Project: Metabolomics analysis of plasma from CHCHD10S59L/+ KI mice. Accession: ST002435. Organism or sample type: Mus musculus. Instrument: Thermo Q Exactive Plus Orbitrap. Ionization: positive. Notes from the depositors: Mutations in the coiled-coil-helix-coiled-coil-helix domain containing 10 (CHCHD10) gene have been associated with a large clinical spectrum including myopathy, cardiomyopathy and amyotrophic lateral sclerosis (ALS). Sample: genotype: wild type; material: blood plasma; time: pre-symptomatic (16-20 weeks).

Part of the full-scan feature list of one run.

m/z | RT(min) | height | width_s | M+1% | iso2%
471.797 | 9.96 | 5.0e5 | 1 | - | -
486.824 | 9.96 | 4.9e5 | 4 | 34 | 63
470.813 | 9.96 | 4.9e5 | 1 | - | -
485.291 | 9.96 | 4.8e5 | 4 | - | -
299.890 | 9.96 | 4.4e5 | 1 | - | -
199.988 | 9.96 | 4.0e5 | 3 | - | -
227.983 | 9.96 | 3.8e5 | 4 | - | -
482.830 | 9.96 | 3.7e5 | 2 | 40 | 54
490.818 | 9.96 | 3.6e5 | 1 | 18 | 33
210.161 | 9.96 | 3.6e5 | 3 | - | -
140.952 | 9.96 | 3.4e5 | 2 | - | -
453.786 | 9.96 | 3.4e5 | 1 | - | -
182.962 | 9.96 | 3.3e5 | 4 | - | -
301.889 | 9.96 | 3.1e5 | 1 | - | -
143.082 | 9.96 | 3.1e5 | 3 | - | -
541.867 | 9.96 | 2.8e5 | 4 | 46 | -
280.868 | 9.96 | 2.6e5 | 1 | - | -
142.123 | 9.96 | 2.6e5 | 3 | - | -
188.128 | 9.96 | 2.5e5 | 3 | - | -
297.263 | 9.96 | 6.4e5 | 4 | - | -
114.067 | 9.96 | 4.4e5 | 7 | - | -
262.165 | 9.97 | 1.5e6 | 3 | 12 | -
341.317 | 9.97 | 5.1e5 | 5 | 21 | -
189.124 | 9.97 | 3.1e5 | 12 | - | -
280.264 | 9.98 | 7.9e5 | 4 | - | -
294.243 | 9.98 | 4.1e5 | 4 | - | -
530.349 | 9.98 | 3.9e5 | 4 | 38 | -
298.275 | 9.98 | 3.0e5 | 5 | - | -
279.233 | 9.98 | 2.6e5 | 5 | - | -
326.253 | 9.98 | 4.6e5 | 4 | - | -
338.342 | 9.99 | 4.6e5 | 5 | - | -
369.353 | 9.99 | 2.5e5 | 3 | - | -
181.989 | 9.99 | 8.2e5 | 2 | - | -
128.951 | 9.99 | 7.9e5 | 6 | - | -
226.013 | 9.99 | 6.3e5 | 4 | - | -
154.990 | 9.99 | 4.9e5 | 6 | - | -
141.959 | 10.00 | 1.9e6 | 5 | 3 | 49
144.982 | 10.00 | 1.8e6 | 10 | - | -
186.981 | 10.00 | 1.3e6 | 2 | - | -
140.996 | 10.00 | 1.0e6 | 3 | - | -
113.964 | 10.00 | 9.5e5 | 6 | - | -
116.972 | 10.00 | 8.7e5 | 2 | - | -
146.981 | 10.00 | 8.3e5 | 10 | - | -
159.969 | 10.00 | 7.3e5 | 2 | - | -
140.962 | 10.00 | 5.5e5 | 2 | - | -
161.970 | 10.00 | 5.4e5 | 2 | - | -
142.991 | 10.00 | 4.3e5 | 3 | - | -
98.962 | 10.00 | 4.1e5 | 2 | - | -
145.955 | 10.00 | 4.0e5 | 2 | - | -
118.968 | 10.00 | 4.0e5 | 2 | - | -
584.336 | 10.00 | 3.6e5 | 5 | - | -
130.967 | 10.00 | 3.5e5 | 6 | - | -
181.015 | 10.00 | 2.7e5 | 4 | - | -
182.023 | 10.00 | 2.6e5 | 3 | - | -
308.888 | 10.00 | 2.5e5 | 2 | - | -
306.893 | 10.00 | 5.5e5 | 2 | - | -
171.978 | 10.00 | 2.8e5 | 2 | - | -
115.965 | 10.00 | 2.5e5 | 3 | - | -
151.036 | 10.00 | 8.1e5 | 9 | - | -
256.264 | 10.00 | 6.2e5 | 3 | 15 | -
284.295 | 10.00 | 2.6e5 | 3 | - | -
316.224 | 10.01 | 2.9e5 | 5 | - | -
238.100 | 10.02 | 9.3e5 | 6 | 13 | 35
86.061 | 10.03 | 6.1e5 | 29 | - | -
550.315 | 10.05 | 8.4e5 | 5 | 30 | -
708.447 | 10.06 | 9.2e5 | 3 | 41 | 8
74.097 | 10.06 | 9.1e5 | 11 | - | -
267.664 | 10.07 | 2.6e5 | 6 | - | -
222.113 | 10.07 | 2.4e5 | 15 | - | -
692.416 | 10.08 | 1.0e6 | 3 | 42 | 10
88.076 | 10.08 | 1.6e6 | 15 | 6 | -
72.082 | 10.08 | 5.6e5 | 10 | - | -
127.051 | 10.09 | 8.3e5 | 3 | - | -
112.076 | 10.10 | 6.5e5 | 39 | - | -
130.050 | 10.10 | 3.5e5 | 10 | - | -
74.097 | 10.11 | 9.5e5 | 14 | - | -
560.336 | 10.11 | 7.4e5 | 4 | 42 | -
558.320 | 10.11 | 5.0e5 | 3 | 35 | -
578.346 | 10.11 | 3.1e5 | 5 | 31 | -
175.108 | 10.11 | 2.9e5 | 6 | - | -
130.159 | 10.11 | 2.7e5 | 14 | - | -
83.061 | 10.12 | 1.0e6 | 6 | - | -
86.061 | 10.12 | 5.7e5 | 3 | - | -
136.112 | 10.12 | 3.6e5 | 521 | - | -
510.320 | 10.12 | 3.4e5 | 3 | 25 | -
294.687 | 10.12 | 2.5e5 | 3 | 39 | -
304.125 | 10.12 | 3.2e5 | 3 | - | -
291.125 | 10.12 | 2.8e5 | 3 | - | -
518.325 | 10.12 | 2.6e5 | 3 | - | -
102.092 | 10.13 | 1.4e6 | 6 | - | -
132.066 | 10.13 | 3.6e5 | 216 | - | -
122.097 | 10.14 | 2.0e6 | 473 | - | -
106.087 | 10.14 | 1.5e6 | 25 | - | -
118.052 | 10.14 | 1.1e6 | 1 | - | -
163.110 | 10.14 | 9.6e5 | 5 | - | -
103.039 | 10.14 | 6.1e5 | 5 | - | -
359.143 | 10.14 | 4.5e5 | 5 | - | -
576.331 | 10.14 | 2.7e5 | 4 | - | -
60.082 | 10.14 | 2.9e5 | 2 | - | -
118.187 | 10.15 | 3.1e5 | 4 | - | -
118.060 | 10.15 | 5.3e5 | 3 | - | -
120.102 | 10.15 | 4.1e5 | 18 | - | -
73.029 | 10.15 | 2.5e5 | 19 | - | -
59.074 | 10.16 | 1.2e6 | 5 | - | -
319.224 | 10.16 | 4.4e5 | 4 | - | -
136.022 | 10.16 | 3.1e5 | 8 | - | -
255.134 | 10.16 | 6.0e5 | 3 | - | -
236.939 | 10.16 | 3.1e5 | 19 | - | -
297.179 | 10.16 | 2.9e5 | 3 | - | -
123.100 | 10.16 | 2.8e5 | 9 | - | -
60.045 | 10.17 | 5.6e5 | 25 | - | -
348.071 | 10.17 | 7.8e5 | 4 | - | -
273.122 | 10.17 | 5.8e5 | 3 | - | -
317.255 | 10.17 | 3.8e5 | 3 | - | -
102.128 | 10.18 | 2.6e5 | 30 | - | -
494.812 | 10.18 | 2.6e5 | 2 | - | -
140.962 | 10.18 | 2.5e5 | 3 | - | -
325.249 | 10.19 | 4.5e5 | 2 | - | -
121.094 | 10.19 | 3.4e5 | 3 | - | -
102.055 | 10.19 | 3.4e5 | 2 | - | -
84.081 | 10.21 | 2.7e5 | 6 | - | -
303.135 | 10.21 | 2.5e5 | 3 | - | -
114.092 | 10.22 | 5.7e5 | 18 | - | -
61.041 | 10.24 | 5.0e5 | 3 | - | -
127.123 | 10.24 | 3.3e5 | 6 | - | -
664.384 | 10.24 | 1.8e6 | 3 | 32 | 10
558.320 | 10.25 | 3.3e5 | 4 | 47 | -
222.113 | 10.25 | 2.8e5 | 27 | - | -
152.071 | 10.25 | 6.4e5 | 4 | 13 | -
60.045 | 10.26 | 3.5e5 | 5 | - | -
118.100 | 10.26 | 3.6e5 | 2 | - | -
564.295 | 10.28 | 5.8e5 | 5 | 29 | -
132.077 | 10.29 | 9.1e5 | 2 | - | -
176.129 | 10.29 | 2.7e5 | 4 | - | -
72.082 | 10.30 | 6.0e5 | 11 | - | -
187.108 | 10.31 | 3.9e5 | 4 | - | -
268.165 | 10.32 | 7.4e5 | 4 | - | -
86.061 | 10.32 | 5.6e5 | 5 | - | -
61.041 | 10.32 | 5.0e5 | 4 | - | -
556.303 | 10.32 | 4.4e5 | 4 | - | -
540.368 | 10.32 | 2.9e5 | 5 | - | -
189.124 | 10.33 | 6.5e5 | 4 | 10 | -
141.066 | 10.33 | 5.1e5 | 4 | - | -
572.276 | 10.33 | 2.6e5 | 4 | 34 | -
58.066 | 10.34 | 2.7e5 | 3 | - | -
678.400 | 10.35 | 9.6e5 | 3 | 36 | 9
74.097 | 10.35 | 7.7e5 | 2 | - | -
166.084 | 10.35 | 3.6e5 | 4 | - | -
287.197 | 10.35 | 2.7e5 | 3 | - | -
518.325 | 10.36 | 1.5e6 | 4 | - | -
265.203 | 10.36 | 8.9e5 | 3 | 17 | -
145.100 | 10.36 | 6.4e5 | 4 | - | -
84.081 | 10.36 | 3.9e5 | 5 | - | -
182.058 | 10.36 | 3.8e5 | 5 | - | -
259.666 | 10.37 | 9.7e5 | 4 | 42 | -
129.066 | 10.37 | 7.6e5 | 4 | - | -
58.066 | 10.37 | 4.3e5 | 2 | - | -
132.077 | 10.37 | 1.2e6 | 2 | - | -
519.329 | 10.37 | 3.9e5 | 4 | - | -
224.627 | 10.37 | 3.4e5 | 3 | 27 | -
582.342 | 10.37 | 2.5e5 | 4 | 45 | -
547.387 | 10.38 | 4.7e5 | 4 | 28 | -
74.061 | 10.38 | 4.9e5 | 12 | - | -
83.061 | 10.39 | 1.1e6 | 9 | - | -
144.057 | 10.39 | 3.4e5 | 2 | - | -
61.041 | 10.39 | 5.3e5 | 4 | - | -
574.315 | 10.39 | 2.7e5 | 4 | 32 | -
60.045 | 10.40 | 3.8e5 | 5 | - | -
454.331 | 10.40 | 2.6e5 | 3 | 27 | -
198.088 | 10.42 | 9.0e5 | 4 | 10 | -
72.082 | 10.43 | 5.3e5 | 3 | - | -
572.297 | 10.43 | 9.9e5 | 3 | 32 | -
588.272 | 10.44 | 6.6e5 | 3 | 31 | 10
86.061 | 10.45 | 5.4e5 | 3 | - | -
508.305 | 10.46 | 4.9e5 | 5 | - | -
144.982 | 10.47 | 9.2e5 | 14 | - | -
72.082 | 10.47 | 5.2e5 | 2 | - | -
511.324 | 10.47 | 6.9e5 | 8 | 18 | -
70.066 | 10.47 | 3.5e5 | 8 | - | -
566.311 | 10.48 | 1.0e6 | 6 | 30 | -
114.092 | 10.49 | 5.0e5 | 16 | - | -
533.371 | 10.49 | 4.6e5 | 4 | - | -
152.071 | 10.49 | 3.1e5 | 5 | - | -
191.103 | 10.50 | 7.9e5 | 3 | 9 | -
61.041 | 10.50 | 4.5e5 | 4 | - | -
112.076 | 10.50 | 6.8e5 | 15 | - | -
576.331 | 10.51 | 6.2e5 | 8 | - | -
564.295 | 10.51 | 1.6e6 | 4 | - | -
132.077 | 10.51 | 7.8e5 | 5 | 6 | -
72.045 | 10.51 | 3.6e5 | 6 | - | -
114.067 | 10.51 | 3.3e5 | 76 | - | -
650.368 | 10.53 | 2.0e6 | 3 | 36 | 11
565.298 | 10.53 | 4.5e5 | 4 | - | -
74.097 | 10.55 | 8.2e5 | 37 | 6 | -
590.310 | 10.56 | 2.0e6 | 4 | 31 | -
114.092 | 10.56 | 4.8e5 | 13 | - | -
61.041 | 10.56 | 4.6e5 | 1 | - | -
508.305 | 10.58 | 1.1e6 | 5 | 26 | -
61.041 | 10.58 | 4.4e5 | 2 | - | -
518.325 | 10.58 | 3.0e5 | 3 | 39 | -
592.326 | 10.60 | 9.0e5 | 5 | - | -
593.330 | 10.62 | 2.6e5 | 5 | - | -
74.061 | 10.62 | 4.6e5 | 16 | - | -
145.097 | 10.63 | 3.7e5 | 1 | - | -
61.041 | 10.64 | 4.8e5 | 3 | - | -
512.336 | 10.64 | 7.5e5 | 5 | 28 | 5
298.322 | 10.64 | 3.2e5 | 4 | 19 | -
325.249 | 10.65 | 3.4e5 | 3 | 17 | -
61.041 | 10.66 | 4.4e5 | 1 | - | -
594.342 | 10.66 | 3.3e5 | 3 | 36 | -
130.050 | 10.68 | 5.4e5 | 8 | - | -
102.056 | 10.68 | 5.6e5 | 5 | 9 | -
61.041 | 10.69 | 4.5e5 | 2 | - | -
722.463 | 10.70 | 4.2e5 | 5 | 43 | -
590.310 | 10.71 | 1.4e6 | 5 | 33 | -
120.102 | 10.71 | 3.1e5 | 13 | - | -
130.050 | 10.71 | 4.7e5 | 2 | - | -
166.087 | 10.72 | 1.3e6 | 5 | 11 | -
138.055 | 10.72 | 8.5e5 | 4 | - | -
61.041 | 10.72 | 4.4e5 | 2 | - | -
201.124 | 10.72 | 2.8e5 | 4 | - | -
525.834 | 10.74 | 1.9e6 | 3 | 58 | -
130.050 | 10.75 | 4.5e5 | 5 | - | -
304.125 | 10.75 | 3.9e5 | 4 | - | -
61.041 | 10.76 | 4.6e5 | 2 | - | -
590.287 | 10.77 | 2.9e5 | 5 | 31 | 14
214.059 | 10.77 | 2.7e5 | 3 | - | -
198.085 | 10.77 | 5.0e5 | 4 | - | -
574.314 | 10.77 | 4.4e5 | 5 | 38 | -
619.447 | 10.77 | 3.2e5 | 3 | 32 | -
524.826 | 10.77 | 2.7e5 | 5 | 97 | -
70.066 | 10.78 | 5.3e5 | 120 | - | -
113.071 | 10.78 | 4.7e5 | 5 | - | -
554.336 | 10.78 | 1.0e6 | 7 | 15 | -
143.082 | 10.78 | 9.7e5 | 4 | 8 | -
510.320 | 10.79 | 3.0e5 | 10 | 30 | -
72.082 | 10.79 | 5.7e5 | 34 | - | -
187.145 | 10.79 | 5.1e5 | 4 | 13 | -
534.320 | 10.79 | 4.0e5 | 6 | - | -
61.041 | 10.80 | 4.5e5 | 3 | - | -
83.061 | 10.84 | 1.1e6 | 34 | - | -
120.102 | 10.84 | 3.3e5 | 10 | - | -
86.061 | 10.87 | 7.5e5 | 32 | - | -
525.834 | 10.87 | 1.5e6 | 4 | 64 | -
694.431 | 10.87 | 7.9e5 | 5 | 35 | 10
61.041 | 10.88 | 5.0e5 | 5 | - | -
178.087 | 10.89 | 2.8e5 | 5 | - | -
185.129 | 10.92 | 3.0e5 | 5 | 14 | -
614.348 | 10.94 | 4.7e5 | 3 | 76 | -
104.108 | 10.95 | 6.4e5 | 6 | - | -
61.041 | 10.98 | 5.0e5 | 6 | - | -
550.315 | 10.99 | 1.1e6 | 10 | - | -
680.416 | 10.99 | 3.1e5 | 3 | 35 | -
482.253 | 10.99 | 2.6e5 | 3 | - | -
229.155 | 11.01 | 1.2e6 | 53 | - | -
200.086 | 11.01 | 2.5e5 | 4 | - | -
83.061 | 11.02 | 8.8e5 | 2 | - | -
262.140 | 11.03 | 4.6e5 | 6 | - | -
604.290 | 11.03 | 4.6e5 | 9 | - | -
312.028 | 11.03 | 3.7e5 | 5 | - | -
195.123 | 11.03 | 3.4e5 | 479 | - | -
114.056 | 11.03 | 3.3e5 | 124 | - | -
562.086 | 11.03 | 1.7e6 | 5 | - | -
144.982 | 11.03 | 1.0e6 | 22 | 7 | -
564.295 | 11.03 | 1.0e6 | 6 | 29 | -
255.038 | 11.03 | 9.7e5 | 4 | - | -
239.064 | 11.03 | 8.6e5 | 4 | 8 | -
149.027 | 11.03 | 6.0e5 | 5 | - | -
309.130 | 11.03 | 3.6e5 | 15 | - | -
102.056 | 11.03 | 1.5e6 | 6 | 5 | -
145.097 | 11.03 | 5.6e5 | 5 | - | -
433.158 | 11.03 | 5.0e5 | 3 | - | -
594.342 | 11.03 | 3.8e5 | 6 | 29 | -
563.090 | 11.04 | 5.6e5 | 4 | - | -
608.321 | 11.04 | 2.6e5 | 7 | 36 | -
171.077 | 11.05 | 1.9e6 | 5 | 8 | -
114.092 | 11.05 | 5.0e5 | 35 | - | -
199.108 | 11.05 | 2.8e5 | 4 | - | -
143.082 | 11.05 | 1.7e6 | 5 | 6 | -
293.099 | 11.05 | 1.4e6 | 6 | 15 | -
199.072 | 11.05 | 1.1e6 | 4 | 11 | -
498.357 | 11.05 | 3.5e5 | 3 | 27 | -
215.067 | 11.05 | 2.8e5 | 3 | - | -
692.020 | 11.06 | 6.3e5 | 6 | - | -
348.022 | 11.06 | 3.2e5 | 6 | - | -
83.061 | 11.07 | 9.4e5 | 2 | - | -
348.014 | 11.07 | 7.5e5 | 8 | 36 | -
104.108 | 11.07 | 7.4e5 | 31 | - | -
86.061 | 11.07 | 5.8e5 | 4 | - | -
154.991 | 11.07 | 5.4e5 | 63 | - | -
170.118 | 11.07 | 3.3e5 | 3 | - | -
303.884 | 11.07 | 3.2e5 | 2 | - | -
104.071 | 11.07 | 2.8e5 | 79 | - | -
441.964 | 11.07 | 2.7e5 | 3 | - | -
186.957 | 11.07 | 2.7e5 | 3 | - | -
113.964 | 11.07 | 7.4e5 | 9 | - | -
173.092 | 11.07 | 5.4e5 | 6 | 9 | -
708.041 | 11.07 | 4.2e5 | 7 | 32 | -
300.025 | 11.07 | 3.3e5 | 8 | - | -
224.012 | 11.07 | 3.1e5 | 28 | - | -
367.993 | 11.08 | 3.3e5 | 22 | - | -
130.967 | 11.08 | 2.8e5 | 51 | - | -
159.077 | 11.08 | 7.3e5 | 3 | 8 | -
113.964 | 11.09 | 6.6e5 | 95 | - | -
598.337 | 11.09 | 5.6e5 | 7 | 27 | -
551.319 | 11.09 | 3.1e5 | 5 | - | -
151.097 | 11.09 | 3.0e5 | 363 | - | -
83.061 | 11.09 | 9.6e5 | 2 | - | -
442.972 | 11.09 | 3.1e5 | 14 | - | -
691.014 | 11.10 | 1.1e6 | 8 | - | -
143.959 | 11.10 | 3.0e5 | 3 | - | -
486.962 | 11.11 | 2.9e5 | 13 | 30 | -
381.987 | 11.12 | 2.5e5 | 15 | - | -
141.984 | 11.13 | 3.6e5 | 2 | - | -
680.416 | 11.14 | 3.4e5 | 6 | - | -
480.237 | 11.16 | 2.8e5 | 3 | - | -
568.326 | 11.16 | 1.3e6 | 7 | - | -
592.326 | 11.16 | 7.2e5 | 12 | 33 | -
652.384 | 11.17 | 6.1e5 | 3 | 29 | 9
384.216 | 11.18 | 1.2e6 | 3 | 19 | 4
590.311 | 11.18 | 7.4e5 | 14 | - | -
569.330 | 11.19 | 3.8e5 | 7 | - | -
591.314 | 11.20 | 2.9e5 | 9 | - | -
148.043 | 11.24 | 1.8e6 | 4 | 6 | 5
638.369 | 11.24 | 2.6e5 | 3 | 36 | -
303.885 | 11.26 | 3.3e5 | 3 | - | -
454.221 | 11.30 | 4.1e5 | 8 | 26 | -
309.193 | 11.33 | 1.8e6 | 5 | 17 | -
440.242 | 11.35 | 5.3e5 | 4 | 23 | -
480.237 | 11.36 | 1.2e6 | 4 | 25 | 5
86.061 | 11.36 | 5.6e5 | 15 | - | -
112.076 | 11.38 | 5.5e5 | 53 | - | -
606.306 | 11.38 | 3.1e5 | 20 | 35 | -
184.986 | 11.39 | 9.1e5 | 8 | - | -
186.981 | 11.39 | 4.0e5 | 6 | - | -
143.959 | 11.39 | 3.2e5 | 6 | - | -
140.996 | 11.39 | 2.9e5 | 8 | - | -
186.957 | 11.39 | 2.8e5 | 12 | - | -
500.840 | 11.39 | 2.8e5 | 2 | 29 | -
523.857 | 11.39 | 2.5e5 | 2 | 46 | -
296.259 | 11.40 | 6.8e5 | 3 | 19 | -
325.250 | 11.40 | 4.2e5 | 3 | 23 | -
280.264 | 11.40 | 2.5e5 | 6 | - | -
144.102 | 11.41 | 1.1e6 | 4 | 9 | -
139.988 | 11.41 | 8.6e5 | 8 | - | -
116.972 | 11.41 | 3.3e5 | 4 | - | -
282.280 | 11.42 | 9.1e5 | 5 | 21 | -
532.305 | 11.42 | 2.9e5 | 4 | 31 | -
86.061 | 11.42 | 5.5e5 | 13 | - | -
509.337 | 11.43 | 3.3e5 | 3 | 20 | -
590.311 | 11.44 | 4.6e5 | 5 | 37 | -
309.130 | 11.44 | 2.8e5 | 5 | 14 | -
235.093 | 11.44 | 1.1e6 | 3 | 9 | -
496.341 | 11.44 | 2.9e5 | 6 | - | -
450.227 | 11.44 | 1.6e6 | 3 | 21 | 5
229.119 | 11.44 | 1.1e6 | 4 | 14 | -
61.041 | 11.44 | 4.9e5 | 7 | - | -
160.061 | 11.44 | 3.5e5 | 3 | - | -
622.301 | 11.46 | 3.2e5 | 14 | - | -
439.222 | 11.47 | 3.3e5 | 3 | 20 | -
370.200 | 11.47 | 2.5e5 | 3 | 23 | -
480.237 | 11.49 | 4.9e5 | 4 | 24 | -
114.092 | 11.51 | 4.9e5 | 20 | - | -
566.311 | 11.51 | 4.5e5 | 10 | 30 | -
325.250 | 11.51 | 3.1e5 | 3 | 17 | -
466.221 | 11.51 | 1.7e6 | 5 | 24 | 4
550.315 | 11.51 | 4.1e5 | 3 | 34 | -
448.211 | 11.51 | 3.2e5 | 5 | 21 | -
112.076 | 11.53 | 5.3e5 | 4 | - | -
112.076 | 11.57 | 4.9e5 | 17 | - | -
61.041 | 11.59 | 5.1e5 | 18 | - | -
666.400 | 11.61 | 2.6e5 | 10 | - | -
691.014 | 11.62 | 3.8e5 | 17 | - | -
144.983 | 11.64 | 1.2e6 | 153 | - | -
212.104 | 11.64 | 2.8e5 | 4 | 9 | -
100.076 | 11.65 | 4.0e5 | 151 | - | -
442.221 | 11.66 | 1.1e6 | 4 | 23 | -
426.227 | 11.66 | 2.7e5 | 4 | - | -
466.221 | 11.66 | 6.9e5 | 4 | 22 | 4
442.972 | 11.68 | 2.4e5 | 22 | - | -
86.061 | 11.68 | 5.4e5 | 6 | - | -
608.321 | 11.69 | 4.9e5 | 10 | - | -
496.795 | 11.74 | 3.0e5 | 4 | 66 | -
141.066 | 11.77 | 8.6e5 | 5 | 9 | -
424.211 | 11.77 | 4.1e5 | 3 | 18 | -
638.369 | 11.82 | 2.7e5 | 10 | - | -
490.818 | 11.83 | 2.5e5 | 24 | 50 | -
434.195 | 11.83 | 4.3e5 | 4 | - | -
468.237 | 11.86 | 4.1e5 | 4 | - | -
428.206 | 11.86 | 3.1e5 | 4 | 25 | -
61.041 | 11.86 | 5.4e5 | 12 | - | -
440.242 | 11.87 | 3.4e5 | 3 | 22 | -
86.061 | 11.88 | 5.4e5 | 13 | - | -
184.986 | 11.90 | 9.9e5 | 12 | 5 | 40
139.988 | 11.90 | 9.5e5 | 5 | 5 | 37
140.996 | 11.90 | 3.4e5 | 5 | - | -
143.959 | 11.90 | 3.3e5 | 3 | - | -
116.972 | 11.90 | 3.1e5 | 5 | - | -
500.840 | 11.90 | 5.1e5 | 1 | 44 | 31
523.856 | 11.90 | 4.8e5 | 2 | 32 | 34
